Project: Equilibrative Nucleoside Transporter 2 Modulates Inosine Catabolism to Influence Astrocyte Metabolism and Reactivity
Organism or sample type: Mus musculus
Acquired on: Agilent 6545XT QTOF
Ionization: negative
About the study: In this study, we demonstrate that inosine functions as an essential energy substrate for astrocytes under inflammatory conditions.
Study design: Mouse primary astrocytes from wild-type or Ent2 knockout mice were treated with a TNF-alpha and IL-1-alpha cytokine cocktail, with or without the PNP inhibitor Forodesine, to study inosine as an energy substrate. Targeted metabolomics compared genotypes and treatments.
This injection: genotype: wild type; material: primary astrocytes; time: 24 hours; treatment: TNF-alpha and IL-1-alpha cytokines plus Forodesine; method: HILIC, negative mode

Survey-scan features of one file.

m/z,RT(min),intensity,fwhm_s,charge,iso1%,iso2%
120.0,11.28,6.1e2,4,-,-,-
197.0,11.29,1.1e3,40,-,-,-
121.0,11.32,2.2e3,76,-,-,-
292.9,11.32,5.9e2,160,-,-,-
258.9,11.32,6.9e2,157,-,-,-
147.0,11.33,1.1e3,104,-,-,-
483.1,11.34,4.0e2,22,-,-,-
257.0,11.35,5.7e2,189,-,-,-
260.1,11.35,4.7e2,51,-,-,-
120.0,11.36,7.6e2,5,-,-,-
396.9,11.36,6.2e2,12,-,-,-
463.4,11.37,4.0e2,32,-,-,-
336.9,11.37,1.6e3,25,-,-,-
483.7,11.38,1.2e3,63,-,-,-
79.0,11.38,7.8e2,7,-,-,-
489.4,11.38,5.6e2,64,-,-,-
360.9,11.38,5.2e2,20,-,-,-
417.1,11.39,7.3e2,166,-,-,-
468.7,11.39,4.9e2,60,-,-,-
344.0,11.40,6.3e2,88,-,-,-
163.1,11.40,5.1e2,23,-,-,-
435.1,11.42,4.1e3,115,-,-,-
303.5,11.42,6.8e2,46,-,-,-
251.0,11.42,4.5e2,34,-,-,-
426.6,11.42,4.3e2,23,-,-,-
234.0,11.43,8.6e2,10,-,-,-
489.7,11.43,4.4e2,68,-,-,-
463.1,11.44,6.0e2,3,-,-,-
434.1,11.44,4.3e2,6,-,-,-
79.0,11.45,6.5e2,7,-,-,-
234.0,11.46,7.7e2,2,-,-,-
337.9,11.47,4.8e2,25,-,-,-
252.0,11.47,1.2e3,71,-,-,-
372.1,11.47,5.1e2,21,-,-,-
259.6,11.48,1.6e3,46,-,-,-
416.1,11.48,4.9e2,96,-,-,-
301.0,11.48,4.4e2,36,-,-,-
79.0,11.49,5.5e2,6,-,-,-
467.0,11.49,4.5e2,14,-,-,-
489.1,11.49,4.0e2,37,-,-,-
469.4,11.50,4.5e2,39,-,-,-
164.0,11.51,2.0e3,87,-,-,-
329.1,11.52,4.3e2,3,-,-,-
478.4,11.53,4.6e2,58,-,-,-
347.1,11.54,5.0e2,44,-,-,-
517.1,11.54,4.8e2,99,-,-,-
484.4,11.54,4.3e2,19,-,-,-
120.0,11.55,7.1e2,6,-,-,-
469.1,11.55,6.4e2,52,-,-,-
426.1,11.56,7.1e2,51,-,-,-
463.0,11.56,5.7e2,6,-,-,-
477.4,11.57,4.4e2,71,-,-,-
436.1,11.58,8.2e2,90,-,-,-
79.0,11.58,4.5e2,5,-,-,-
256.1,11.58,4.1e2,4,-,-,-
189.0,11.60,6.6e2,85,-,-,-
147.0,11.61,1.3e3,122,-,-,-
265.1,11.61,5.9e2,25,-,-,-
608.1,11.61,4.1e2,53,-,-,-
79.0,11.61,4.6e2,2,-,-,-
120.0,11.62,7.3e2,11,-,-,-
483.4,11.63,8.1e2,74,-,-,-
484.1,11.63,7.2e2,56,-,-,-
463.4,11.63,5.6e2,11,-,-,-
208.0,11.66,6.3e2,69,-,-,-
463.0,11.66,8.1e2,2,-,-,-
79.0,11.67,4.2e2,6,-,-,-
617.1,11.70,4.5e2,73,-,-,-
434.1,11.73,4.0e2,5,-,-,-
463.0,11.74,6.5e2,7,-,-,-
484.4,11.74,4.6e2,15,-,-,-
281.1,11.78,4.1e2,29,-,-,-
516.6,11.80,5.6e2,75,-,-,-
463.0,11.82,6.2e2,7,-,-,-
146.0,11.85,1.4e4,286,-,-,-
483.1,11.85,4.0e2,15,-,-,-
120.0,11.86,7.5e2,11,-,-,-
467.0,11.86,4.2e2,26,-,-,-
79.0,12.01,4.0e2,9,-,-,-
477.7,12.05,1.0e3,79,-,-,-
120.0,12.06,5.6e2,6,-,-,-
478.1,12.06,8.0e2,73,-,-,-
508.1,12.06,4.7e2,121,-,-,-
120.0,12.13,4.4e2,30,-,-,-
83.0,12.23,1.1e3,58,-,-,-
463.1,12.24,5.0e2,23,-,-,-
98.9,12.26,1.8e4,61,-,-,-
100.9,12.30,5.0e3,62,-,-,-
85.0,12.38,4.3e2,43,-,-,-
463.1,12.56,4.3e2,13,-,-,-
190.0,12.67,6.2e3,133,-,-,-
234.0,12.68,1.9e3,116,-,-,-
66.0,12.87,1.0e3,118,-,-,-
69.0,13.40,4.3e2,19,-,-,-
231.0,13.52,4.2e2,17,-,-,-
73.0,14.22,5.7e2,129,-,-,-
69.0,14.25,4.3e2,4,-,-,-
69.0,14.90,4.0e2,28,-,-,-
73.0,15.66,4.3e2,65,-,-,-
